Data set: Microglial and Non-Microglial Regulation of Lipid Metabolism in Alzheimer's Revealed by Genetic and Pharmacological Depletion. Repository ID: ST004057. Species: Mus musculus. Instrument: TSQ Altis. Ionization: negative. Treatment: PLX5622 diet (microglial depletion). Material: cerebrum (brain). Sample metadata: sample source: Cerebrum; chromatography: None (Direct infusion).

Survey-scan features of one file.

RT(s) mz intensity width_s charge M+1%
50 815.5 5.5e4 13 - -
50 923.5 4.9e4 12 - -
50 995.6 4.5e4 20 - -
50 858.9 3.8e4 10 - -
50 854.1 3.6e4 8 - -
50 830.2 3.2e4 10 - -
50 955.2 2.9e4 8 - -
50 941.1 2.9e4 8 - -
50 921.8 2.8e4 9 - -
50 599.5 2.5e4 10 - -
50 993.0 2.3e4 6 - -
51 551.4 6.9e4 41 - -
51 823.1 4.0e4 12 - -
51 947.7 2.9e4 7 - -
51 960.5 2.5e4 15 - -
51 695.1 1.5e4 6 - -
52 862.3 5.8e4 6 - -
52 897.4 4.4e4 5 - -
52 912.6 3.7e4 17 - -
52 917.6 3.3e4 27 - -
52 939.0 2.4e4 9 - -
52 884.1 1.8e4 7 - -
53 593.9 3.1e4 7 - -
53 553.3 3.0e4 39 - -
54 942.5 4.3e4 15 - -
56 978.0 2.2e4 14 - -
57 709.4 3.4e4 7 - -
